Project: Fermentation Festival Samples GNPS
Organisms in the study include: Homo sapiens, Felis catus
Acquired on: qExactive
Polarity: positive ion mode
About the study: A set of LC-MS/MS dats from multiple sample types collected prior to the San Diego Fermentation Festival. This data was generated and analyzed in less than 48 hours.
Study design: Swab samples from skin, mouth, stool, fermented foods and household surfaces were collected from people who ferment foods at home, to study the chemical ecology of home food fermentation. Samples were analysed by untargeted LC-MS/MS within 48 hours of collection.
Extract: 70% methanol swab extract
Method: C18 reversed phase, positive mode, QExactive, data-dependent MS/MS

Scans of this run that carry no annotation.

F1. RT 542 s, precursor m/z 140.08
(111.0919, 292)
(112.0876, 208)
(116.9720, 9999)
(122.0713, 2668)
(123.0552, 340)
(123.0917, 1100)
(140.0816, 3952)

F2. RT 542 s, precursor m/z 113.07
(107.1299, 300)
(113.0712, 9999)

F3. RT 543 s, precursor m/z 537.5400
(281.2945, 2138)
(282.2785, 9999)
(299.0611, 222)
(299.3051, 1152)

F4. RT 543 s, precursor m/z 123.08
(109.6371, 269)
(123.0794, 9999)

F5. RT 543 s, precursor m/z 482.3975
(105.0702, 2141)
(107.0857, 6821)
(108.0810, 3601)
(109.1014, 4357)
(121.1012, 4187)
(123.1169, 2617)
(124.0755, 1908)
(133.1009, 2612)
(135.1166, 2827)
(137.1322, 2793)
(138.0912, 5122)
(147.1164, 2136)
(149.1322, 3447)
(482.3985, 9999)

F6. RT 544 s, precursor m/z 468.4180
(107.0857, 4592)
(109.1013, 4882)
(121.1012, 3625)
(123.1168, 2761)
(126.0913, 2771)
(133.1011, 2169)
(135.1166, 3005)
(147.1165, 2756)
(149.1319, 2357)
(152.1432, 5473)
(220.2054, 2968)
(342.3146, 2993)
(410.3772, 5610)
(468.4190, 9999)

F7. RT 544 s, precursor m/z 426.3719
(109.1012, 776)
(145.1007, 969)
(147.1166, 1277)
(159.1167, 4196)
(161.1321, 1422)
(173.1322, 1223)
(199.1482, 759)
(218.1537, 826)
(241.1943, 868)
(255.2099, 1306)
(367.3352, 9213)
(384.3617, 7856)
(385.3450, 814)
(426.3720, 9999)

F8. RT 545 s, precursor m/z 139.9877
(111.0919, 273)
(116.9720, 9999)
(122.0714, 2624)
(123.0552, 442)
(123.0918, 857)
(139.9878, 378)

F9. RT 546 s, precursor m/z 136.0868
(105.1130, 88)
(107.0607, 353)
(109.0762, 3423)
(119.0607, 612)
(121.0556, 90)
(121.0639, 188)
(121.0887, 107)
(136.0868, 9999)

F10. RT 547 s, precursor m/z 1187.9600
(109.1015, 325)
(127.1116, 499)
(183.1739, 986)
(383.3145, 4379)
(405.2964, 3347)
(411.3457, 334)
(439.3770, 2246)
(461.3588, 1937)
(605.4740, 9999)

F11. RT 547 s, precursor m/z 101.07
(101.0349, 7973)
(101.0713, 9999)
(101.0792, 1750)
(101.1077, 4201)

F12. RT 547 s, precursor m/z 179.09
(110.0715, 427)
(111.0919, 319)
(120.0556, 328)
(121.0765, 390)
(136.0869, 614)
(137.0820, 9999)
(138.1025, 819)
(152.1176, 269)
(155.9746, 270)
(161.0819, 362)
(162.1024, 829)
(179.0925, 2016)

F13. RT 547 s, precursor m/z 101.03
(101.0349, 6728)
(101.0713, 9999)
(101.0793, 1755)
(101.1076, 3840)

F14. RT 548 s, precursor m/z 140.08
(111.0918, 428)
(116.9720, 9999)
(122.0714, 3610)
(123.0552, 424)
(123.0916, 1360)
(140.0817, 5942)

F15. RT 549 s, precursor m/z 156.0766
(110.0715, 9999)
(114.0663, 1114)
(139.0741, 1898)
(139.1232, 330)
(156.0785, 918)

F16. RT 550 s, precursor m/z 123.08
(123.0552, 356)
(123.0665, 1348)
(123.0795, 9999)
(123.0917, 8280)
(123.1170, 1820)

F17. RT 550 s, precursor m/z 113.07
(107.9356, 376)
(113.0713, 9999)

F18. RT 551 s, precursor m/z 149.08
(103.0543, 158)
(105.0337, 5367)
(107.0605, 952)
(107.0859, 200)
(108.0560, 1317)
(108.0681, 926)
(109.0634, 391)
(121.0284, 2218)
(121.1014, 184)
(122.0713, 5632)
(131.0493, 741)
(132.0554, 362)
(140.0818, 1383)
(149.0820, 9999)

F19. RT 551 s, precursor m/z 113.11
(113.0600, 1824)
(113.0712, 6396)
(113.0837, 1648)
(113.0903, 8354)
(113.1074, 9999)

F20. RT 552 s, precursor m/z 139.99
(111.0918, 305)
(112.0870, 234)
(116.9720, 9999)
(122.0713, 3913)
(123.0554, 353)
(123.0916, 1302)
(139.9877, 289)

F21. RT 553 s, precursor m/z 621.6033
(164.9209, 274)
(281.2940, 2658)
(282.2785, 9999)
(299.3056, 3149)

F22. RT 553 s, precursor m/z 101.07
(101.0349, 7475)
(101.0713, 9999)
(101.0792, 2042)
(101.1076, 4062)

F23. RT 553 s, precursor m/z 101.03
(101.0349, 7621)
(101.0712, 9999)
(101.0792, 2141)
(101.1076, 4060)

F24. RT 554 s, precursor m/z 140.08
(111.0918, 396)
(116.9720, 9999)
(122.0713, 4643)
(123.0554, 463)
(123.0917, 1304)
(140.0817, 6801)

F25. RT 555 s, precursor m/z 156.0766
(110.0716, 9999)
(114.0663, 1504)
(114.1030, 300)
(139.0739, 2403)
(156.0783, 1144)

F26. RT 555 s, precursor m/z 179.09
(110.0715, 335)
(111.0919, 371)
(120.0558, 473)
(121.0764, 286)
(136.0871, 561)
(137.0820, 9999)
(138.1025, 768)
(155.9746, 245)
(162.1025, 638)
(179.0925, 2428)

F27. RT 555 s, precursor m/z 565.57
(281.2951, 1836)
(282.2786, 9999)
(299.3056, 1234)
(309.3266, 2317)
(310.3098, 8764)
(327.3362, 921)

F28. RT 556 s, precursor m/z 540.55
(120.1500, 273)
(158.0370, 285)
(274.1450, 283)
(281.2940, 426)
(282.2733, 2683)
(282.3015, 1254)
(283.2798, 7377)
(284.2845, 9999)
(285.2876, 3130)
(300.3069, 358)
(301.3109, 512)
(302.3112, 385)
(383.3315, 998)
(405.7976, 312)

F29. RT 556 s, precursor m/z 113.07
(113.0599, 1531)
(113.0713, 4963)
(113.0837, 1269)
(113.0904, 7704)
(113.1075, 9999)

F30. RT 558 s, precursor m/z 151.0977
(105.0701, 198)
(107.0857, 1178)
(108.0559, 194)
(109.0651, 323)
(109.0762, 690)
(109.1015, 234)
(110.0715, 4558)
(111.0793, 6850)
(123.0806, 177)
(124.0870, 1483)
(133.1008, 208)
(134.0711, 1059)
(151.0977, 9999)
